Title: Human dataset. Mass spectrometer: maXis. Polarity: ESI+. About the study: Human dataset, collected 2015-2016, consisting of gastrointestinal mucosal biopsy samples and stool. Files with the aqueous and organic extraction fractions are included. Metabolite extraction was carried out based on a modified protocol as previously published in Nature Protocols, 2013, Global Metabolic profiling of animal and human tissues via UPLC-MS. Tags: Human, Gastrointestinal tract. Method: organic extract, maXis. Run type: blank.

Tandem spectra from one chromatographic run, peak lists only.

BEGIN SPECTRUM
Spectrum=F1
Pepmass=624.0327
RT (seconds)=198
MZ|Intensity
622.030|999
540.005|140
477.991|54
558.016|46
393.970|40
475.993|34
455.987|30
413.977|29
331.954|29
624.032|27
415.973|23
541.009|22
289.944|17
351.960|14
END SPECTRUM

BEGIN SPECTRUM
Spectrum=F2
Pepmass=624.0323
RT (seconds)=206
MZ|Intensity
622.029|999
540.005|156
477.989|73
558.015|70
393.970|41
413.975|41
475.993|40
415.973|32
624.032|32
455.989|25
331.953|20
541.009|18
351.961|17
373.965|15
END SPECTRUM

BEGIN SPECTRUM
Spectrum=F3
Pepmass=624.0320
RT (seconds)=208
MZ|Intensity
622.029|999
540.005|151
477.988|59
558.017|47
393.970|43
475.996|40
413.976|36
624.031|33
415.972|30
455.986|26
331.954|20
541.006|18
457.981|18
351.961|18
END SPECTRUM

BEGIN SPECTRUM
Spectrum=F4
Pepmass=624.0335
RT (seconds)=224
MZ|Intensity
622.029|999
540.006|143
477.989|61
393.970|52
558.017|48
475.993|46
455.988|35
624.035|35
331.954|30
415.971|23
289.944|23
351.961|21
413.975|21
541.007|20
END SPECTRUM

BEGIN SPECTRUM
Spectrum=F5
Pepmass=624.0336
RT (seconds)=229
MZ|Intensity
622.029|999
540.005|151
558.015|58
477.988|52
393.970|42
413.976|38
475.991|37
624.032|32
541.007|27
455.988|25
331.954|24
415.973|23
289.944|18
351.960|15
END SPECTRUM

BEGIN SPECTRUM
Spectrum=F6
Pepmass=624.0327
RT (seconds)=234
MZ|Intensity
622.029|999
540.005|149
477.990|77
558.013|50
393.969|45
455.988|43
475.990|39
413.977|31
624.034|28
331.955|28
541.006|28
415.974|21
351.959|19
289.942|17
END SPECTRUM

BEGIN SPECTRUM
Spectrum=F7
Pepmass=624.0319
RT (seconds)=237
MZ|Intensity
622.029|999
540.006|157
477.988|59
558.014|53
393.970|42
475.994|37
624.032|37
331.955|34
455.986|30
541.007|26
413.976|24
415.973|20
351.961|17
373.964|17
END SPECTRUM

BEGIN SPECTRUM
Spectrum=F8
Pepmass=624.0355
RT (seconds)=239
MZ|Intensity
622.029|999
540.005|160
558.017|66
477.988|61
393.971|43
455.987|37
413.976|32
475.994|31
331.956|30
415.973|29
624.033|24
457.987|19
541.010|18
351.958|16
END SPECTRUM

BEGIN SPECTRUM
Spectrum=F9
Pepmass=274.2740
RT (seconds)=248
MZ|Intensity
274.276|999
152.946|376
193.975|227
256.264|222
99.986|193
106.089|170
230.250|158
159.950|123
109.103|121
194.862|118
175.111|113
230.083|113
86.089|108
102.089|106
END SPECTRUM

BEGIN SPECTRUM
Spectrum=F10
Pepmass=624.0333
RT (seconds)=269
MZ|Intensity
622.030|999
540.006|156
558.012|62
477.988|59
455.986|44
393.971|43
475.993|42
624.033|35
331.954|31
413.978|27
415.974|24
541.007|20
351.960|17
290.926|16
END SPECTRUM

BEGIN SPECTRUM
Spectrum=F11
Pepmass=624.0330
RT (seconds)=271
MZ|Intensity
622.029|999
540.005|175
477.989|76
558.017|64
393.970|54
413.977|39
475.994|38
624.033|30
455.988|30
415.973|29
331.953|29
541.008|23
290.931|20
289.944|17
END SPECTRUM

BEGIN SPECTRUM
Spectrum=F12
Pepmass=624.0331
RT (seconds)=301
MZ|Intensity
622.029|999
540.006|149
477.988|63
558.015|60
393.970|41
331.955|35
475.994|34
413.975|29
455.987|29
624.033|27
541.008|24
415.970|23
351.959|19
289.942|16
END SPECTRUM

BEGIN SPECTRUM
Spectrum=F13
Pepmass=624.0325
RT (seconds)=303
MZ|Intensity
622.029|999
540.006|157
477.990|62
558.015|56
393.969|44
455.987|39
475.992|37
413.976|34
624.032|32
541.005|27
331.952|23
559.017|22
415.971|21
351.958|19
END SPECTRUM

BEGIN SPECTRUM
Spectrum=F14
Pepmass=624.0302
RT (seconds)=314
MZ|Intensity
622.029|999
540.006|145
477.990|78
558.014|56
393.970|52
455.989|48
475.991|41
331.952|32
624.032|30
413.977|28
415.970|28
541.007|26
351.958|25
287.947|14
END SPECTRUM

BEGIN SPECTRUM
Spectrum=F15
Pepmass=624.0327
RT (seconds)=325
MZ|Intensity
622.029|999
540.006|149
558.017|66
477.989|63
475.992|46
393.971|44
624.032|36
415.975|31
413.976|30
455.986|27
541.008|27
289.944|24
331.954|23
351.958|21
END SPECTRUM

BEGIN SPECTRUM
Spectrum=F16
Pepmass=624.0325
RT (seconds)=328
MZ|Intensity
622.029|999
540.005|155
477.990|66
455.986|51
558.016|42
475.993|38
541.007|37
624.028|36
393.972|35
413.977|31
331.953|28
415.972|23
457.982|23
351.961|21
END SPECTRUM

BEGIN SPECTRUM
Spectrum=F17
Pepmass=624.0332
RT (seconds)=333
MZ|Intensity
622.029|999
540.005|172
477.988|62
558.019|47
393.970|44
455.988|44
624.031|43
475.993|43
331.952|32
541.004|31
415.971|30
413.978|25
333.951|19
274.931|18
END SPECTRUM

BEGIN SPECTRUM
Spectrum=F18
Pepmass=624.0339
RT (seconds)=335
MZ|Intensity
622.029|999
540.005|155
477.987|76
558.015|67
393.970|50
455.984|46
475.995|42
624.032|32
415.972|30
413.977|24
541.010|23
331.954|19
289.945|19
351.960|18
END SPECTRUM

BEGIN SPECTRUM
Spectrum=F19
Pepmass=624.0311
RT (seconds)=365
MZ|Intensity
622.028|999
540.006|155
477.989|73
393.969|49
475.991|48
455.988|41
558.017|40
624.035|36
413.976|35
541.007|30
331.954|29
415.972|28
351.960|23
289.942|16
END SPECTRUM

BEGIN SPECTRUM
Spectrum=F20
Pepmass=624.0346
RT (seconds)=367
MZ|Intensity
622.029|999
540.005|156
477.990|75
558.017|72
475.992|44
455.984|43
393.972|38
413.977|34
624.035|26
415.971|23
541.007|21
331.955|20
351.961|20
289.943|18
END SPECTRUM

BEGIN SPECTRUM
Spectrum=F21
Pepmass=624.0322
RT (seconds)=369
MZ|Intensity
622.029|999
540.005|157
477.986|68
558.014|59
393.969|46
475.993|40
455.988|37
624.035|34
413.977|27
331.953|25
415.972|25
541.007|22
373.967|15
622.151|14
END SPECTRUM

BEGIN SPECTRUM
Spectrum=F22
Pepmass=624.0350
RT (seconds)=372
MZ|Intensity
622.029|999
540.005|150
393.973|65
477.990|49
558.017|48
475.991|40
455.988|30
624.034|28
415.973|26
413.978|25
331.952|21
541.009|18
351.961|18
287.950|15
END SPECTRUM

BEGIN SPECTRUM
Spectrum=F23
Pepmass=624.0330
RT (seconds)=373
MZ|Intensity
622.029|999
540.005|169
477.988|70
558.015|69
475.995|46
393.970|42
455.987|36
415.971|36
413.977|34
331.954|29
624.033|28
541.005|22
351.961|18
329.957|17
END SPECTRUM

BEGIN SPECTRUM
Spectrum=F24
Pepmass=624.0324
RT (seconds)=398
MZ|Intensity
622.029|999
540.005|134
477.989|65
558.016|56
393.971|46
475.992|46
455.988|38
624.033|32
331.955|32
415.971|29
413.978|26
541.006|23
289.945|22
287.946|17
END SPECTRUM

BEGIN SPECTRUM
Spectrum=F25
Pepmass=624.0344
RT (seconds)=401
MZ|Intensity
622.029|999
540.006|153
477.991|64
558.016|52
455.988|44
393.970|42
475.994|38
624.033|33
331.953|29
415.972|26
457.984|24
413.978|24
541.009|22
289.943|14
END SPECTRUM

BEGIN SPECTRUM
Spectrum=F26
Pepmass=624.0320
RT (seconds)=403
MZ|Intensity
622.029|999
540.005|172
477.989|57
558.015|50
393.969|38
624.034|36
475.994|35
541.010|32
455.985|30
331.952|23
415.972|21
413.974|19
125.992|19
269.935|17
END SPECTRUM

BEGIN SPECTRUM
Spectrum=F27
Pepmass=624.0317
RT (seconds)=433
MZ|Intensity
622.029|999
540.005|147
477.988|82
558.016|66
393.971|47
624.032|43
475.995|37
455.988|34
415.974|31
541.008|29
331.955|25
413.978|23
290.926|21
351.960|16
END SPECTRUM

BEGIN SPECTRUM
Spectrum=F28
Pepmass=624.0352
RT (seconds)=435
MZ|Intensity
622.029|999
540.006|169
477.989|62
558.015|48
624.033|37
475.993|37
455.987|34
413.976|31
393.973|30
415.974|24
331.955|22
541.010|21
351.962|16
333.950|15
END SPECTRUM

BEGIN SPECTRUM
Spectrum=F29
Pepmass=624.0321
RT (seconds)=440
MZ|Intensity
622.029|999
540.006|149
558.015|48
475.995|48
477.990|48
331.955|37
455.985|35
624.029|32
541.011|31
393.969|28
413.977|25
415.970|25
457.979|21
329.956|18
END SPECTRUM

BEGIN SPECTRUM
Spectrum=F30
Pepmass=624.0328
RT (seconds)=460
MZ|Intensity
622.029|999
540.005|150
477.990|72
558.015|47
475.991|47
393.970|42
624.036|36
455.986|26
331.954|23
413.978|23
415.973|20
541.009|20
351.960|19
395.965|16
END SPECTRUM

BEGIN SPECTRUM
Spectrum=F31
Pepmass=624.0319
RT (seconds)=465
MZ|Intensity
622.029|999
540.004|186
477.988|72
393.971|52
558.017|50
475.995|47
455.986|43
541.008|34
413.974|29
624.033|29
331.952|28
415.971|27
351.961|18
289.944|17
END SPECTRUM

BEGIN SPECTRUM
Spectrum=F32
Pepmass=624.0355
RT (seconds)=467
MZ|Intensity
622.029|999
540.006|160
477.990|65
558.015|47
475.993|42
393.971|41
455.987|33
413.980|31
624.035|31
351.962|27
415.976|23
331.955|23
457.981|21
541.009|20
END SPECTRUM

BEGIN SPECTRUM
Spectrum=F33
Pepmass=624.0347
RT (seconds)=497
MZ|Intensity
622.029|999
540.005|173
393.969|52
558.015|50
477.990|50
455.989|43
475.994|38
624.031|34
415.972|29
541.006|24
331.955|22
269.939|22
413.978|21
351.958|21
END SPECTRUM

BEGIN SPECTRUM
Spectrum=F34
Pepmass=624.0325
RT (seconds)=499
MZ|Intensity
622.029|999
540.006|130
477.987|66
558.017|50
393.968|47
475.994|37
413.978|32
415.973|31
624.033|25
331.955|24
455.986|22
541.009|21
351.961|17
269.939|16
END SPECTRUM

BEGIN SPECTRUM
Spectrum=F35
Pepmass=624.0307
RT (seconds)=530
MZ|Intensity
622.030|999
540.004|145
477.990|53
558.018|50
624.034|39
455.985|33
393.973|32
475.994|31
331.954|27
413.976|27
415.970|25
541.007|20
289.944|17
287.946|17
END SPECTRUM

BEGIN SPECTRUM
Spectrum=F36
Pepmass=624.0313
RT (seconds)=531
MZ|Intensity
622.029|999
540.006|184
477.988|68
393.972|54
558.018|50
413.973|44
624.035|41
455.987|40
475.993|35
331.954|30
541.006|27
415.973|25
289.944|23
622.134|22
END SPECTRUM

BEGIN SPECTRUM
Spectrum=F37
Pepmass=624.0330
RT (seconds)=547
MZ|Intensity
622.029|999
540.005|170
477.990|73
558.016|56
475.993|43
393.972|35
624.032|28
541.005|26
455.985|26
289.943|23
413.976|21
415.971|20
351.960|18
331.955|17
END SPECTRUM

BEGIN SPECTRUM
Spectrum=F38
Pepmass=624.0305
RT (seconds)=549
MZ|Intensity
622.028|999
540.004|169
558.017|63
477.991|50
475.994|41
455.987|35
393.972|34
624.030|31
413.973|22
331.955|21
541.007|20
415.973|18
290.925|17
289.941|15
END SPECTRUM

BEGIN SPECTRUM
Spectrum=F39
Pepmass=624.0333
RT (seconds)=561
MZ|Intensity
622.029|999
540.005|170
477.990|82
393.970|49
558.017|46
475.992|43
413.979|39
541.010|37
624.035|37
415.973|37
455.987|34
331.954|27
289.944|26
351.960|24
END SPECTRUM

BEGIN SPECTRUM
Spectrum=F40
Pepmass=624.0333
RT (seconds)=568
MZ|Intensity
622.029|999
540.006|157
477.990|86
475.996|53
558.016|44
624.033|44
393.970|42
413.977|33
541.005|32
455.987|31
415.973|27
331.953|22
457.979|18
289.945|16
END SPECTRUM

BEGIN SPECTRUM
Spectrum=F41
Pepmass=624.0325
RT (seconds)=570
MZ|Intensity
622.029|999
540.005|136
477.987|83
475.993|47
558.015|41
455.988|38
413.978|38
331.953|36
393.971|35
624.031|30
541.008|26
289.946|21
415.973|17
269.939|15
END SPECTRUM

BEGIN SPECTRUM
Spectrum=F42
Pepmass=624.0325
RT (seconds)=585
MZ|Intensity
622.029|999
540.004|133
558.015|50
477.988|48
393.971|46
475.993|36
624.034|32
455.985|31
415.969|30
351.962|25
331.954|24
541.008|20
413.976|18
289.944|17
END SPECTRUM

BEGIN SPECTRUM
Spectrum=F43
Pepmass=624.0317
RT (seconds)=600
MZ|Intensity
622.029|999
540.004|168
477.989|85
558.013|58
475.992|56
393.971|54
624.031|54
455.989|45
289.946|36
413.976|35
415.973|33
541.010|32
351.960|29
331.954|25
END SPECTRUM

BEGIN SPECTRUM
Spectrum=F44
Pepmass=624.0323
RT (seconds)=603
MZ|Intensity
622.029|999
540.007|143
558.017|73
477.989|65
455.989|47
393.970|42
475.992|38
415.970|33
624.031|23
413.976|22
351.956|20
290.929|19
541.006|19
309.949|17
END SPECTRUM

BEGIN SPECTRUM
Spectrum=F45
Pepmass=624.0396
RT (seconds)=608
MZ|Intensity
622.036|999
540.011|146
558.021|49
477.994|43
475.999|42
393.976|40
624.037|35
415.977|24
455.992|22
413.984|21
331.956|19
541.008|18
289.948|18
457.991|16
END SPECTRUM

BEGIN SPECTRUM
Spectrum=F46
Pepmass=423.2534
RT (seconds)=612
MZ|Intensity
184.988|999
173.012|733
185.013|678
170.996|660
189.007|572
359.211|544
174.993|487
158.997|457
199.003|446
187.008|359
160.991|350
145.020|334
116.975|325
176.989|313
END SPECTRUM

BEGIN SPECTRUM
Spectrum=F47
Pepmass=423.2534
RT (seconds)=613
MZ|Intensity
158.996|999
170.997|879
185.012|812
341.200|746
174.993|674
173.013|628
184.988|627
189.008|548
213.042|451
116.988|416
176.987|407
199.006|388
181.056|374
199.028|369
END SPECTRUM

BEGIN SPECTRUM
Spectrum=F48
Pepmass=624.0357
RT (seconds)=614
MZ|Intensity
622.031|999
540.009|152
558.017|59
475.993|52
393.972|52
477.991|47
455.989|44
624.035|34
541.009|31
331.956|30
413.975|29
269.939|29
353.954|23
415.976|19
END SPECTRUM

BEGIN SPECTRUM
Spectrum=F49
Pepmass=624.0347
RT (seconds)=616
MZ|Intensity
622.030|999
540.008|146
477.987|56
558.018|51
415.971|49
624.036|43
455.987|34
393.973|30
475.994|27
351.960|23
331.954|23
541.007|22
395.968|18
413.978|18
END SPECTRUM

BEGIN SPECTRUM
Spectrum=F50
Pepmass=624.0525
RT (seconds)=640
MZ|Intensity
622.048|999
540.021|117
478.004|58
558.034|56
393.983|39
476.007|37
456.002|30
413.985|28
624.053|25
351.971|24
541.022|19
415.983|18
331.965|17
457.997|17
END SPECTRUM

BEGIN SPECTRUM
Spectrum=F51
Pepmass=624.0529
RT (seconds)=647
MZ|Intensity
622.048|999
540.023|145
478.004|61
558.037|56
393.983|46
624.053|46
456.000|38
476.007|36
331.965|34
413.988|29
351.973|25
541.029|25
415.984|18
311.958|14
END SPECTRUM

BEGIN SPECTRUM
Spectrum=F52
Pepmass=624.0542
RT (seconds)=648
MZ|Intensity
622.048|999
540.024|146
558.035|69
478.005|63
393.982|46
455.998|43
476.009|37
331.964|36
624.054|31
415.986|26
329.969|22
413.990|21
541.028|20
351.973|19
END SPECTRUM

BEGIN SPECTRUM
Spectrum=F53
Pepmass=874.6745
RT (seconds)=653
MZ|Intensity
689.662|999
690.664|397
352.298|185
691.664|171
184.080|142
265.263|129
687.653|102
339.299|87
125.140|81
135.123|74
149.144|58
353.290|57
266.269|50
171.221|47
END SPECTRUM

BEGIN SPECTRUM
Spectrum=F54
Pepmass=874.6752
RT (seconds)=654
MZ|Intensity
689.661|999
690.667|451
339.303|211
184.079|177
691.668|167
123.121|130
425.410|129
265.254|111
193.200|103
352.294|103
121.108|97
135.122|91
687.646|88
690.732|74
END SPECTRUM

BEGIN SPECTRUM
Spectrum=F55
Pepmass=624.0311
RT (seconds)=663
MZ|Intensity
622.029|999
540.006|161
477.990|52
558.015|46
393.971|45
624.036|37
475.992|31
541.006|31
455.985|30
290.930|30
415.972|29
413.975|28
331.955|23
457.981|20
END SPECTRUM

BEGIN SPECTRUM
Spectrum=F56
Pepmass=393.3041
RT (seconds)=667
MZ|Intensity
149.027|999
393.306|280
177.009|268
170.999|266
189.014|259
134.098|244
174.992|240
131.007|235
201.057|209
250.861|209
313.172|206
199.010|204
116.989|197
140.007|197
END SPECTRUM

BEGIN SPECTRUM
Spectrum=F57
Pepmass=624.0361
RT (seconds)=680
MZ|Intensity
622.032|999
540.008|156
477.993|68
558.017|45
475.996|45
393.975|38
624.036|31
455.990|31
541.012|28
413.981|22
351.962|22
415.973|21
331.954|17
291.939|16
END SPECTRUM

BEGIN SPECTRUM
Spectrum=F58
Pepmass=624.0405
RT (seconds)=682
MZ|Intensity
622.035|999
540.010|148
477.994|62
558.020|52
624.042|45
393.975|44
475.999|35
331.957|31
413.984|27
541.015|23
455.992|21
289.948|19
395.972|16
351.967|16
END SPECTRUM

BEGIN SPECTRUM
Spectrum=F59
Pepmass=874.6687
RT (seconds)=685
MZ|Intensity
689.656|999
690.658|383
184.076|139
691.663|114
265.254|98
425.408|88
353.295|78
339.295|72
352.291|71
690.738|64
438.411|61
247.243|61
135.120|60
687.635|54
END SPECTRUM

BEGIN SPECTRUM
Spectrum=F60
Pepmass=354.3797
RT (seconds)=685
MZ|Intensity
354.378|999
284.301|309
119.084|146
230.144|146
176.994|142
223.082|141
157.990|139
313.183|133
121.113|124
221.050|122
233.157|122
313.213|122
195.891|120
153.021|118
END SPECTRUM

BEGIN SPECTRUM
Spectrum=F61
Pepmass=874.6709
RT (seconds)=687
MZ|Intensity
689.660|999
690.666|521
352.292|208
691.666|161
265.257|109
339.297|99
426.419|99
351.372|95
247.252|93
135.120|92
425.408|90
184.078|85
137.136|77
109.105|69
END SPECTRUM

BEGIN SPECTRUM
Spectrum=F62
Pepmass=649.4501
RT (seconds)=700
MZ|Intensity
264.275|999
162.081|326
144.068|204
265.277|204
96.075|119
266.280|117
632.639|116
211.217|114
254.292|112
455.324|112
518.191|111
353.760|109
428.693|109
301.155|108
END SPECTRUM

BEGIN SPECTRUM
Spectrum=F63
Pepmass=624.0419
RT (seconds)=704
MZ|Intensity
622.036|999
540.012|107
558.025|63
477.993|55
475.997|50
455.993|42
413.981|40
393.978|37
624.042|35
351.967|29
415.977|22
331.956|19
125.995|18
541.012|18
END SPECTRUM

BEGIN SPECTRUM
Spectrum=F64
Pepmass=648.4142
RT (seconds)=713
MZ|Intensity
264.262|999
162.070|413
252.263|283
282.273|274
265.264|235
392.372|222
144.063|180
325.712|169
266.278|162
324.157|160
162.098|151
414.918|145
370.402|143
163.081|136
END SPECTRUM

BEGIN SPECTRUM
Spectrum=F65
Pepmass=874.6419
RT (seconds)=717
MZ|Intensity
689.634|999
690.639|455
184.071|140
352.282|100
691.648|90
425.393|85
177.164|61
165.164|52
550.707|52
339.287|52
265.251|50
351.350|50
353.290|46
268.019|42
END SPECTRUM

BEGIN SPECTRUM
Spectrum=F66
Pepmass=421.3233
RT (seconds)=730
MZ|Intensity
421.329|999
149.030|471
365.259|281
366.255|206
156.982|200
309.196|196
98.982|182
184.991|178
135.126|177
230.249|173
419.276|155
307.324|153
167.018|151
359.218|151
END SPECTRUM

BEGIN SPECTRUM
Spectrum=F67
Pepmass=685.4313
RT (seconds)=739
MZ|Intensity
685.432|999
178.977|176
290.035|169
341.089|160
609.367|153
226.825|150
603.518|143
316.282|141
185.159|134
269.044|134
300.277|129
184.075|126
312.285|126
507.341|124
END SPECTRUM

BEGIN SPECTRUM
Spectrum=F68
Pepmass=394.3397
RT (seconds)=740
MZ|Intensity
394.340|999
134.095|196
323.256|50
322.247|27
135.095|22
130.997|12
133.090|11
106.068|11
252.163|9
198.992|9
281.208|9
282.221|9
189.192|8
349.224|8
END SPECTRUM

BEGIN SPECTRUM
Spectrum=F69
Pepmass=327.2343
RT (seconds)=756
MZ|Intensity
327.233|999
243.886|180
215.893|155
165.118|149
192.880|146
233.908|132
311.213|114
70.992|113
165.099|111
184.211|105
137.965|98
158.986|93
282.281|92
207.128|90
END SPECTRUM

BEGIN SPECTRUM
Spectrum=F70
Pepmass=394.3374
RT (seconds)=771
MZ|Intensity
394.339|999
134.095|303
95.082|129
392.192|129
186.074|123
209.108|123
157.098|118
132.896|112
313.218|110
233.148|107
204.051|105
109.101|103
205.086|101
275.231|101
END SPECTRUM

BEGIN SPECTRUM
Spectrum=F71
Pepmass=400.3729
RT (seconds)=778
MZ|Intensity
400.375|999
309.207|106
398.298|86
149.102|82
284.270|81
311.209|80
93.076|76
272.270|74
232.179|71
393.981|71
239.162|68
151.119|67
384.353|67
147.022|65
END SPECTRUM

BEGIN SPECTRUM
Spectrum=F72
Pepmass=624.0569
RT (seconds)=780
MZ|Intensity
622.053|999
540.026|156
478.006|76
558.034|46
393.987|34
413.992|33
624.058|32
456.003|30
476.009|29
415.990|29
395.983|27
541.030|26
457.999|24
290.938|21
END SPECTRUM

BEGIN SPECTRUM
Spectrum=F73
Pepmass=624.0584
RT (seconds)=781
MZ|Intensity
622.051|999
540.026|139
476.009|51
393.986|48
478.008|48
624.057|42
558.037|41
456.003|40
413.993|33
458.002|26
541.028|24
351.974|21
331.966|21
415.987|20
END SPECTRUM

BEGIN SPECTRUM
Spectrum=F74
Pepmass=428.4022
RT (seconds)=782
MZ|Intensity
428.405|999
178.171|102
276.078|102
152.112|86
277.202|86
268.824|84
384.341|84
97.069|83
216.046|83
284.173|83
297.165|81
118.980|78
255.063|75
325.355|75
END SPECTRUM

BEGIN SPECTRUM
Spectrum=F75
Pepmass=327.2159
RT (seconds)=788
MZ|Intensity
327.215|999
325.196|240
216.884|111
130.101|95
148.085|94
198.141|88
220.856|87
169.059|85
230.864|84
283.032|84
283.188|84
158.959|81
214.082|80
269.122|78
END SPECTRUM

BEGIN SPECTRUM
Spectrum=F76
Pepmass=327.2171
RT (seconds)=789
MZ|Intensity
327.218|999
325.195|257
284.284|145
230.887|112
186.215|107
217.879|103
263.875|93
230.867|87
196.049|71
309.201|70
133.084|66
192.988|64
245.910|62
280.090|61
END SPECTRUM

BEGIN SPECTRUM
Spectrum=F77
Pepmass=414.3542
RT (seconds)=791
MZ|Intensity
414.356|999
411.447|121
326.158|104
243.102|100
191.073|85
246.177|85
163.139|83
223.847|83
153.050|81
412.326|80
303.213|77
133.063|76
313.764|75
190.897|72
END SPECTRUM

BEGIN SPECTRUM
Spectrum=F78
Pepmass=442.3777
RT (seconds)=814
MZ|Intensity
442.378|999
327.202|150
310.910|111
230.141|97
379.469|95
246.092|91
304.047|82
196.156|81
440.367|79
133.077|78
352.661|74
326.185|72
440.328|72
355.151|71
END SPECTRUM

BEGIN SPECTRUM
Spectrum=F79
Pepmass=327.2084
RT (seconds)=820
MZ|Intensity
327.212|999
325.197|320
158.954|269
186.211|201
271.197|143
155.868|139
201.892|139
222.856|130
186.074|124
247.017|122
121.074|120
212.997|120
230.122|120
240.855|120
END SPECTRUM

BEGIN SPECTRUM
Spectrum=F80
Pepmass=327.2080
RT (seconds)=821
MZ|Intensity
327.207|999
215.884|181
325.195|160
232.767|121
324.918|113
210.869|103
231.120|103
186.214|102
119.083|100
243.868|100
246.867|94
238.205|92
45.933|91
148.078|91
END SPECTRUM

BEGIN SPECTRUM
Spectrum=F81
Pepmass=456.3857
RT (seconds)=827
MZ|Intensity
456.384|999
318.919|87
161.003|77
321.227|75
147.070|74
343.185|71
361.179|71
440.349|71
327.201|70
160.899|65
218.901|64
184.875|63
413.323|63
146.967|62
END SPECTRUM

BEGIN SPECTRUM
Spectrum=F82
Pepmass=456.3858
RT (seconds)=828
MZ|Intensity
456.386|999
158.953|108
184.962|100
284.882|80
301.213|77
409.291|71
454.243|67
70.053|64
256.037|64
415.139|64
328.135|63
343.197|63
452.186|63
453.290|63
END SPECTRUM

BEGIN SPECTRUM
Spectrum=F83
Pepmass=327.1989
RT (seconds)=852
MZ|Intensity
327.199|999
233.876|247
325.185|226
243.859|220
220.850|210
192.855|188
261.869|176
230.841|162
149.012|140
215.870|135
283.175|118
282.119|110
190.984|101
228.877|100
END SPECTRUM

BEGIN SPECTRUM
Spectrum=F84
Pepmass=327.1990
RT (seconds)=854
MZ|Intensity
327.197|999
215.873|210
194.857|193
215.137|150
325.178|147
210.862|134
167.122|119
190.887|114
192.856|114
249.877|112
257.127|109
170.981|106
187.211|102
243.865|101
END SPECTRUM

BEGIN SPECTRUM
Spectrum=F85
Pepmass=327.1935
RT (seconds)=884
MZ|Intensity
327.192|999
325.174|395
186.201|255
215.864|195
238.849|176
243.850|169
194.854|143
297.026|141
193.101|134
93.087|125
185.856|125
200.012|125
158.952|118
219.853|114
END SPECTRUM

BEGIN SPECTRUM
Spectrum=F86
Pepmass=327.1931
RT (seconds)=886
MZ|Intensity
327.193|999
325.183|238
215.865|180
202.840|177
192.857|175
186.196|166
229.876|151
273.145|142
230.838|139
244.858|139
174.841|132
233.875|130
59.947|123
228.876|121
END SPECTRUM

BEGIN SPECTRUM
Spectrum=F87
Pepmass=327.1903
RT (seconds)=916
MZ|Intensity
327.190|999
325.173|275
230.844|256
238.851|218
217.858|207
186.194|190
243.863|182
215.862|180
210.862|163
158.942|154
222.842|144
144.085|133
233.870|131
245.857|131
END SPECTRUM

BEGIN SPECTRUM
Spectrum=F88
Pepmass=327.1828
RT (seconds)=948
MZ|Intensity
327.184|999
215.857|269
325.164|238
186.196|229
210.853|187
296.101|187
263.847|184
253.870|180
232.842|168
235.866|166
132.113|151
243.855|148
115.948|138
299.153|138
END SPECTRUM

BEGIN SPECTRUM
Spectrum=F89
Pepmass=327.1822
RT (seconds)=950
MZ|Intensity
327.182|999
202.840|220
235.860|197
233.860|190
325.167|188
192.845|185
215.863|173
245.846|172
243.851|160
197.112|132
133.079|120
253.101|115
199.051|107
133.968|105
END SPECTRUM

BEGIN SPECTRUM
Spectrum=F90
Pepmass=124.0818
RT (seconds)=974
MZ|Intensity
124.081|999
107.058|282
106.063|147
108.080|88
108.061|85
87.103|79
109.071|79
92.048|74
97.072|71
105.951|54
END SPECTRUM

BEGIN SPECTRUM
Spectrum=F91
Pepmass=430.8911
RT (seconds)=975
MZ|Intensity
158.956|999
226.941|509
184.876|209
90.973|151
249.114|128
294.928|95
358.197|87
206.025|84
184.968|82
159.964|79
141.981|77
48.935|75
213.097|71
337.136|67
END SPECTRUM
